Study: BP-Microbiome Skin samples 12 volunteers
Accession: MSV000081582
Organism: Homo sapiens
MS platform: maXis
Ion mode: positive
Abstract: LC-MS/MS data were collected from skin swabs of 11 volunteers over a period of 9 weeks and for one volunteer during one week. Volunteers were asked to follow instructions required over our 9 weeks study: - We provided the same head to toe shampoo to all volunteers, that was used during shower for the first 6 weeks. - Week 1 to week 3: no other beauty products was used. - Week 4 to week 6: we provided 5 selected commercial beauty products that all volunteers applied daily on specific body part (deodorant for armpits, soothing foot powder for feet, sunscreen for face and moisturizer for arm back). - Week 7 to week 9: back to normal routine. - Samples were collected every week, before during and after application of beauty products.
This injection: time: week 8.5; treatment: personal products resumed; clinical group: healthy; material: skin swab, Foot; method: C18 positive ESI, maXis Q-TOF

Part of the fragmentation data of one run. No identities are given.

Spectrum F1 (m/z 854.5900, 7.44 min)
Product m/z,I
854.587,1000
763.426,591
171.099,573
707.422,573
133.082,563
125.098,555
592.728,527
588.380,518
129.058,491
246.136,491
744.430,482
780.459,482
196.873,464
285.220,464
524.330,464
692.422,464
851.623,464
719.486,454

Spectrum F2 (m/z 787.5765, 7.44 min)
Product m/z,I
787.579,1000
177.138,435
633.360,416
184.888,396
133.081,383
117.095,377
330.305,377
271.231,370
285.277,370
346.190,370
608.121,364
87.042,357
329.321,357
337.101,357
295.190,351
411.842,344
155.106,338
175.069,338

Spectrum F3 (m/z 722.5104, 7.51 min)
Product m/z,I
722.508,1000
719.566,182
221.119,179
386.036,179
219.060,167
232.137,150
199.231,140
352.891,140
233.062,132
513.196,130
720.177,125
438.387,122
719.504,122
267.008,120
594.394,120
548.287,117
278.183,115
411.362,112

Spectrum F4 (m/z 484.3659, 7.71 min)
Product m/z,I
177.107,1000
478.327,753
476.850,712
232.127,473
476.325,473
475.848,469
133.084,461
362.220,432
370.733,387
373.215,370
467.345,366
188.101,350
210.113,337
141.170,333
456.323,321
134.092,300
102.068,288
261.035,268

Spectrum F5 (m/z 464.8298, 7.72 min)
Product m/z,I
133.087,1000
89.060,892
340.203,540
457.315,540
383.310,446
351.195,437
453.833,423
456.322,418
269.153,408
359.757,366
464.830,366
431.352,357
97.101,347
175.145,347
158.960,333
254.141,324
341.213,319
139.046,314

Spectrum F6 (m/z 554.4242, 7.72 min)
Product m/z,I
102.064,1000
538.445,946
537.432,893
169.195,775
133.087,764
177.119,742
314.331,742
140.972,710
528.997,710
165.088,688
151.097,635
417.749,624
111.119,613
197.071,613
216.130,591
117.092,581
231.220,570
343.311,570

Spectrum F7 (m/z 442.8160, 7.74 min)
Product m/z,I
177.112,1000
329.180,931
432.815,582
254.137,561
89.060,492
318.206,487
318.695,471
210.118,450
437.234,439
133.086,434
144.072,402
166.089,392
381.266,386
419.233,376
91.077,370
199.126,365
188.108,360
425.316,360

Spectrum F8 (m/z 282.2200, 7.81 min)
Product m/z,I
282.221,1000
210.126,139
119.076,123
139.111,112
93.067,103
264.238,86
201.076,84
106.061,81
242.250,81
82.942,77
211.137,66
205.196,50
224.150,50
222.051,27

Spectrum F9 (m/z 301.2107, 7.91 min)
Product m/z,I
301.210,1000
258.254,318
276.261,179
240.239,137
103.072,102
89.058,98
199.211,91
261.893,91
260.265,69
259.252,63
239.239,46

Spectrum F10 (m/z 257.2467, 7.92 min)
Product m/z,I
257.250,1000
214.110,269
97.063,254
145.116,242
190.916,227
128.963,220
140.124,201
241.137,201
131.103,174
85.098,170
177.164,167
198.864,129
235.899,129
198.903,99
187.168,87

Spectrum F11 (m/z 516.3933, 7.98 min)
Product m/z,I
516.393,1000
313.271,608
484.377,491
227.121,465
133.086,448
245.137,401
481.351,388
482.354,323
420.407,315
95.086,310
243.128,293
419.384,293
123.079,272
165.124,272
167.138,272
169.972,250
289.159,246
239.233,241

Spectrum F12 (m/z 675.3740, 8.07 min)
Product m/z,I
675.369,1000
595.431,174
556.425,169
189.123,157
179.109,155
672.513,152
555.421,150
673.500,142
377.197,138
351.168,133
545.372,130
151.033,128
193.089,126
331.181,123
475.261,123
427.155,121
569.463,121
335.175,116

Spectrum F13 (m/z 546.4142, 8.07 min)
Product m/z,I
233.079,1000
245.138,962
297.997,913
140.065,850
527.407,837
95.085,825
107.085,825
508.379,738
389.269,725
146.112,675
184.891,663
529.459,638
544.527,638
341.314,625
184.175,612
400.325,612
191.103,600
501.081,587

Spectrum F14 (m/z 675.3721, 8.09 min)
Product m/z,I
675.374,1000
672.501,120
221.133,100
117.032,97
377.239,97
140.072,94
167.141,92
557.423,91
205.170,87
320.234,87
361.234,87
511.415,86
449.217,84
301.273,83
331.187,83
642.649,83
193.119,80
423.011,80

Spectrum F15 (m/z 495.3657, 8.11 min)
Product m/z,I
495.363,1000
109.088,160
107.085,146
125.096,131
251.126,129
435.404,123
493.390,123
221.107,119
140.065,113
198.931,111
451.799,109
381.280,107
477.191,107
370.333,100
141.090,96
217.137,96
455.347,92
113.058,90

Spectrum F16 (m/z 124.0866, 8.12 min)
Product m/z,I
124.086,1000
108.054,151

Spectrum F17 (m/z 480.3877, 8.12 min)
Product m/z,I
480.390,1000
135.091,678
239.153,667
133.084,611
171.101,611
437.364,611
316.177,600
82.061,589
225.038,567
463.390,522
442.387,511
441.289,489
477.270,467
465.345,411
465.403,411
162.081,389
131.064,378
367.286,378

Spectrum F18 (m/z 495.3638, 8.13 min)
Product m/z,I
495.366,1000
446.449,132
178.848,117
381.293,100
209.777,99
381.266,97
476.857,94
460.382,91
421.324,90
140.068,82
85.100,78
451.732,78
338.780,76
439.349,75
451.398,75
333.060,72
478.412,72
481.343,72

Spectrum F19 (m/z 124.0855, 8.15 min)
Product m/z,I
124.087,1000
105.948,158
109.988,155

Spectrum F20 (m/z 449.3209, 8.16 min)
Product m/z,I
449.319,1000
82.992,415
417.322,404
325.101,367
414.340,367
388.363,335
279.109,292
394.341,287
155.069,282
158.106,255
142.169,245
431.393,229
133.084,223
286.104,223
429.269,223
183.208,218
363.152,218
431.315,218

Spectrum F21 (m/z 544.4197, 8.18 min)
Product m/z,I
509.374,1000
225.871,582
173.128,440
244.209,433
96.092,418
244.128,418
246.132,410
510.389,410
269.224,388
339.291,388
227.124,381
175.153,358
358.240,358
363.137,358
508.325,343
171.112,336
300.253,336
309.164,336

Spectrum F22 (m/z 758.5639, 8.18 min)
Product m/z,I
758.560,1000
133.085,939
497.297,545
177.111,523
283.256,508
337.187,500
173.005,492
243.126,492
151.070,477
482.369,462
211.238,439
205.107,432
313.278,432
463.302,432
470.285,424
509.590,417
299.289,409
537.369,402

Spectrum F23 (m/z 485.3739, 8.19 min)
Product m/z,I
485.379,1000
483.404,202
301.163,198
405.312,186
209.124,179
187.070,160
239.233,156
470.376,156
370.734,152
470.721,141
483.321,141
460.179,125
405.108,122
238.965,34

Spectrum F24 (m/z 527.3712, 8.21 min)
Product m/z,I
151.113,1000
253.156,346
95.090,338
175.145,338
357.240,329
249.192,307
479.400,294
109.102,264
185.139,260
189.162,260
449.333,260
107.056,255
371.163,229
80.948,225
201.163,221
407.344,221
187.108,212
191.149,212

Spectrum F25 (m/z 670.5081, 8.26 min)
Product m/z,I
670.515,1000
312.287,510
227.125,449
179.183,442
389.308,435
241.159,428
211.147,415
125.054,401
323.169,381
353.306,361
522.938,361
89.059,354
563.251,354
133.088,347
385.236,326
285.204,320
293.226,306
359.182,299

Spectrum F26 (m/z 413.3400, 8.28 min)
Product m/z,I
413.335,1000
411.309,974
395.358,553
275.266,526
163.150,509
385.369,500
245.220,465
135.116,456
95.082,447
143.064,430
111.124,421
186.883,412
276.280,395
139.034,351
297.247,342
300.805,324
309.105,324
385.341,324

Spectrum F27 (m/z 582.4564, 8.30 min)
Product m/z,I
582.457,1000
133.083,444
567.434,405
446.302,347
117.056,320
295.152,289
191.188,276
165.099,271
397.176,271
243.123,267
291.194,258
267.146,249
559.513,244
99.115,240
118.093,240
188.108,240
151.043,236
89.062,231

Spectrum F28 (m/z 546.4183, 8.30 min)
Product m/z,I
263.199,1000
203.180,900
257.224,700
107.967,642
253.134,525
227.181,508
183.100,500
201.158,492
241.208,492
247.164,492
348.806,475
451.361,458
509.393,442
199.124,425
454.249,417
306.889,408
543.391,400
171.114,392

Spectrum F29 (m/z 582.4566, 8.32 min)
Product m/z,I
582.461,1000
239.150,287
177.112,250
155.081,246
550.417,235
198.880,231
425.344,231
384.373,228
342.302,213
221.136,209
315.308,209
101.068,205
131.082,205
133.091,205
184.888,205
206.111,198
280.266,194
369.300,194

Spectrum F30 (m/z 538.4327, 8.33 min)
Product m/z,I
133.086,1000
223.101,1000
538.427,953
173.206,894
493.443,871
518.365,800
536.510,788
282.276,729
89.058,718
535.334,718
254.140,682
513.371,659
379.315,647
140.077,635
185.884,635
264.267,635
90.977,624
268.305,624

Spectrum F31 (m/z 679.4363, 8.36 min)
Product m/z,I
679.434,1000
173.157,258
528.655,240
483.365,225
358.666,207
641.884,200
491.346,196
377.897,189
141.095,185
610.462,185
658.598,185
677.448,175
171.107,171
197.074,171
361.238,171
402.221,171
487.386,171
194.992,167

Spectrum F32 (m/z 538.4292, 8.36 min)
Product m/z,I
177.113,1000
538.433,599
522.448,374
504.282,341
493.416,335
265.260,330
339.239,313
324.847,291
271.173,280
299.303,280
133.082,269
264.264,258
524.367,242
245.142,231
521.401,231
182.893,225
495.416,225
375.196,220

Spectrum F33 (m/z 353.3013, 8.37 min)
Product m/z,I
331.298,1000
95.018,742
213.140,697
125.038,640
313.286,640
147.118,629
271.245,562
226.951,528
183.154,494
312.322,483
201.169,449
167.036,416
163.110,404
164.150,404
176.963,404
309.161,404
280.716,213

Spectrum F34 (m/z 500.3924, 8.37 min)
Product m/z,I
209.118,1000
123.112,969
167.109,939
210.121,939
481.039,908
135.112,862
484.437,846
358.738,831
233.053,816
191.106,769
299.899,754
498.365,754
101.056,723
465.453,723
313.271,708
184.888,677
256.902,662
460.321,662

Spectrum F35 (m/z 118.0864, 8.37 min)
Product m/z,I
118.084,1000

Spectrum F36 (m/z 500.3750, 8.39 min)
Product m/z,I
465.362,1000
173.157,637
121.027,566
297.844,531
320.872,531
325.894,522
460.333,460
166.092,451
226.957,451
475.396,451
191.100,425
203.179,398
239.095,398
331.003,389
249.127,354
80.945,327
165.060,327
295.160,327

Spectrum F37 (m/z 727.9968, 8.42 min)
Product m/z,I
725.509,1000
728.002,609
726.006,570
397.375,562
221.143,547
87.044,523
726.071,508
117.090,492
237.827,492
99.115,461
435.230,438
472.258,438
720.484,438
441.310,430
358.760,422
146.093,414
366.167,406
133.082,398

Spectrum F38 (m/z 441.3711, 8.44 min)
Product m/z,I
441.367,1000
218.934,525
327.273,503
203.139,489
329.294,461
382.384,454
343.252,440
215.188,426
269.224,404
121.091,397
255.118,397
316.156,390
261.228,383
387.247,383
439.845,383
139.074,376
439.516,376
255.210,362

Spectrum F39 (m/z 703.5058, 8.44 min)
Product m/z,I
194.082,1000
203.068,969
103.075,954
199.119,938
697.988,923
496.903,907
122.060,892
380.211,892
177.107,861
417.274,861
97.103,846
248.089,831
501.340,831
395.238,815
585.134,800
584.293,769
607.474,769
419.237,754

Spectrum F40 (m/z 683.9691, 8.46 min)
Product m/z,I
227.126,1000
343.219,533
683.977,527
413.220,517
681.498,505
313.275,494
681.996,478
385.239,434
204.010,368
336.261,368
265.166,357
324.807,357
665.482,352
558.444,335
189.003,330
239.245,330
669.451,330
672.979,330

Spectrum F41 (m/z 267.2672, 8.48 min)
Product m/z,I
95.087,1000
249.255,771
121.106,661
85.098,578
127.145,550
97.100,514
138.133,431
113.132,404

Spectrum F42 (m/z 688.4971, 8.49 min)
Product m/z,I
415.230,1000
227.127,858
653.463,547
483.367,435
397.222,308
688.494,263
671.485,254
171.098,249
189.116,228
137.137,219
547.454,219
333.165,213
654.469,210
282.253,186
685.419,186
172.104,180
225.104,177
415.281,177

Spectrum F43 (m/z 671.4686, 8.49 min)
Product m/z,I
227.127,1000
397.221,718
653.468,603
415.232,596
228.132,542
373.223,412
483.374,386
398.218,303
485.373,303
668.500,296
615.442,292
168.101,274
171.127,242
415.173,235
135.112,231
135.080,224
391.252,224
153.117,220

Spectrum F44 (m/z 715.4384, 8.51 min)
Product m/z,I
699.496,1000
191.108,969
401.224,732
133.084,711
608.458,670
211.098,639
181.120,598
355.956,598
471.381,598
208.136,577
360.279,546
675.406,546
141.097,536
217.125,536
514.160,536
715.438,536
265.137,526
167.107,505

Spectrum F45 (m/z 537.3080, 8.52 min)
Product m/z,I
537.311,1000
530.035,137
161.085,117
145.121,103
114.100,100
226.951,98
534.383,96
403.209,94
349.141,89
493.413,89
497.359,86
357.985,84
313.373,82
319.967,79
440.517,79
505.385,79
535.375,77
261.061,76

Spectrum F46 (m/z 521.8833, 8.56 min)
Product m/z,I
185.134,1000
115.113,931
231.196,903
214.159,861
269.717,861
81.031,833
120.988,820
289.240,820
381.329,820
173.152,806
262.186,806
117.090,792
168.044,778
177.116,778
100.081,750
137.883,750
419.229,750
243.172,736

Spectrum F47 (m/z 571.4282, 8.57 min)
Product m/z,I
562.917,1000
563.911,843
565.915,785
124.044,604
171.836,604
232.125,595
177.109,562
360.260,554
562.779,554
439.403,512
89.060,504
309.185,488
146.090,479
336.767,463
355.788,455
413.279,455
283.250,446
563.414,438

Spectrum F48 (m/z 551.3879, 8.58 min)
Product m/z,I
551.391,1000
82.961,338
221.134,294
549.387,290
292.950,264
541.387,260
549.376,238
190.896,234
414.853,234
531.417,234
527.987,230
133.082,227
318.199,227
457.318,227
532.417,227
549.432,219
406.750,216
548.422,216

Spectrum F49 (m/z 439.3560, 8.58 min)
Product m/z,I
439.358,1000
437.825,228
177.164,222
205.159,208
158.970,202
405.184,199
190.899,195
219.148,192
191.105,182
301.215,182
327.788,176
135.115,173
216.918,163
273.222,163
217.190,150
111.080,147
167.141,147
212.029,147

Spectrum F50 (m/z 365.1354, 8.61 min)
Product m/z,I
365.132,1000
334.186,517
347.278,475
240.024,466
184.891,458
210.853,449
363.255,449
151.092,407
296.869,322
362.017,305
255.756,288
135.022,271
227.925,271
145.061,153

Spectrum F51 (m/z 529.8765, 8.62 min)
Product m/z,I
521.366,1000
97.101,662
518.883,562
89.057,552
133.086,547
274.174,359
255.143,339
306.131,333
521.878,333
471.334,328
295.692,323
421.838,312
336.753,307
229.140,292
166.086,286
519.391,286
314.747,281
493.397,281

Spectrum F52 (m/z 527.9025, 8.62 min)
Product m/z,I
518.883,1000
133.088,667
89.060,556
166.084,528
521.870,500
283.219,493
177.113,472
519.387,458
146.097,451
190.899,451
221.136,444
97.102,431
167.107,424
210.876,417
320.675,410
485.351,410
131.096,403
395.222,403

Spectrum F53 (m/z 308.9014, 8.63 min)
Product m/z,I
90.977,1000
151.094,967
238.090,967
252.909,869
168.036,836
308.899,672
295.142,607
195.030,492

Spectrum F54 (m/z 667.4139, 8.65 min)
Product m/z,I
599.427,1000
600.440,582
227.200,491
393.248,491
664.559,442
348.907,430
606.308,406
172.981,376
173.149,370
220.156,370
279.152,364
622.408,352
486.855,345
152.007,339
567.278,339
664.436,333
252.167,309
531.285,303

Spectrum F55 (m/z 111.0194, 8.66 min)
Product m/z,I
88.002,1000
106.011,757
74.937,682
100.014,470
109.112,197

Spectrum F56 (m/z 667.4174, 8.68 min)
Product m/z,I
227.197,1000
665.465,750
665.560,675
521.420,650
306.827,592
599.438,592
303.850,567
177.116,533
241.993,517
335.798,517
283.263,500
171.117,492
263.172,483
663.442,483
200.175,475
284.814,458
422.161,450
649.435,450

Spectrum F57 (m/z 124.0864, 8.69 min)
Product m/z,I
124.086,1000
107.864,87

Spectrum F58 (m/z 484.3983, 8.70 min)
Product m/z,I
211.130,1000
101.056,613
258.255,577
334.808,549
165.127,496
155.109,478
113.134,459
440.767,459
309.969,441
414.275,414
198.866,406
153.137,396
256.797,396
121.075,378
377.382,369
451.356,369
130.160,351
213.142,351

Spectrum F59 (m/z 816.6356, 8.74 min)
Product m/z,I
816.636,1000
133.084,225
359.208,177
476.718,156
175.145,153
177.106,151
113.066,149
309.210,146
590.392,141
590.494,139
327.856,137
813.625,134
799.622,132
155.183,130
385.013,125
558.383,125
175.095,122
267.873,122

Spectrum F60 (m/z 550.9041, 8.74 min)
Product m/z,I
548.466,1000
173.153,681
115.114,601
117.090,484
243.183,484
214.154,378
542.423,378
95.035,372
157.108,362
298.677,356
143.067,351
184.880,351
272.214,330
111.117,324
507.327,319
296.301,314
545.358,314
231.197,309

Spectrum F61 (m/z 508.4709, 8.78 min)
Product m/z,I
469.373,1000
490.461,820
250.251,796
278.163,759
491.454,759
252.227,735
265.075,735
119.082,711
314.821,699
393.291,663
308.290,651
408.781,651
235.209,627
328.825,615
130.099,603
239.147,590
280.266,590
271.261,578

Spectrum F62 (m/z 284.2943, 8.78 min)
Product m/z,I
284.291,1000
196.098,185
153.132,176
212.887,148
95.080,134
261.897,132
206.848,130
281.993,116
233.897,113
277.137,102
161.090,97
201.138,95
210.881,93
242.884,90
238.873,86
232.865,79
216.917,69
267.242,19

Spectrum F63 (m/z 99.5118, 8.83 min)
Product m/z,I
99.512,1000

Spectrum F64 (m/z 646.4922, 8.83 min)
Product m/z,I
646.491,1000
177.114,402
193.147,314
166.081,293
454.813,293
269.254,285
281.176,259
249.227,255
162.907,251
185.145,251
515.382,238
643.494,238
255.226,230
187.111,226
601.418,226
428.364,222
147.113,218
488.330,218

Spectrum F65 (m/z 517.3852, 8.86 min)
Product m/z,I
515.354,1000
517.383,842
514.411,631
205.099,562
291.839,544
515.404,526
501.269,474
224.040,465
363.820,456
308.843,447
242.847,412
244.110,412
309.189,412
370.842,412
184.127,395
261.186,395
416.949,395
276.859,386

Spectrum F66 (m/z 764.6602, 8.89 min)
Product m/z,I
764.653,1000
762.591,838
283.264,616
284.255,481
306.705,449
256.240,384
164.063,341
650.560,341
761.550,335
96.930,330
600.667,330
221.074,324
255.231,324
232.061,313
429.372,313
239.233,308
176.128,297
287.147,292

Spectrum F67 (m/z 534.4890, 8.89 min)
Product m/z,I
224.147,1000
340.936,779
278.243,709
420.790,686
524.858,651
246.142,640
532.349,628
262.154,616
199.136,605
250.163,582
213.151,570
255.238,558
168.919,547
232.989,547
468.795,535
515.319,535
466.006,523
270.973,512

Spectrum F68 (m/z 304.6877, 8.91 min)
Product m/z,I
139.986,1000
293.684,920
113.058,898
262.888,489
140.003,467
248.900,467
210.123,453
281.182,438
292.688,438
116.972,423
183.049,394
137.086,387
279.036,387
279.936,380
159.077,372
221.130,365
131.080,350
135.126,350

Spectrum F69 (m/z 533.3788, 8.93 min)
Product m/z,I
533.383,1000
531.379,365
282.828,285
531.697,249
222.824,245
276.138,241
387.067,225
107.967,213
113.091,205
132.981,205
530.469,205
191.110,201
485.368,193
471.419,189
297.263,181
460.729,181
164.899,177
200.138,169

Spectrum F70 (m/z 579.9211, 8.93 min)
Product m/z,I
115.110,1000
173.151,992
579.928,661
215.155,645
577.444,637
133.083,621
231.192,613
76.073,589
150.125,557
244.165,541
272.217,532
221.228,516
243.178,516
243.945,516
242.234,508
298.742,508
159.140,500
185.132,500

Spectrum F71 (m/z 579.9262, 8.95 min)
Product m/z,I
115.110,1000
173.154,854
117.091,544
579.926,530
568.925,502
231.195,441
214.189,390
203.165,380
241.199,366
99.046,347
577.389,333
307.743,329
214.154,324
255.156,324
101.094,305
301.212,305
577.938,301
174.143,296

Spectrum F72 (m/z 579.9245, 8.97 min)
Product m/z,I
579.927,1000
269.721,851
115.112,815
175.132,815
243.181,787
173.196,674
577.423,674
231.190,631
186.155,610
177.119,589
427.192,539
173.153,532
577.475,532
117.091,525
159.138,511
327.785,503
214.158,496
391.248,489

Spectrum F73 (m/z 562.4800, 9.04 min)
Product m/z,I
562.477,1000
546.514,642
118.084,426
550.691,401
171.138,376
302.884,376
278.246,352
495.180,352
222.196,340
543.484,333
90.975,315
559.379,315
559.431,315
447.727,309
396.832,302
269.215,296
396.776,296
177.127,290

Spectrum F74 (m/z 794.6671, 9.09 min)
Product m/z,I
269.241,1000
410.785,930
283.257,854
794.676,677
255.228,639
284.270,563
183.216,405
227.202,405
134.093,399
270.868,392
315.919,392
395.359,386
283.316,354
247.829,348
331.176,335
210.939,329
211.089,329
566.420,329
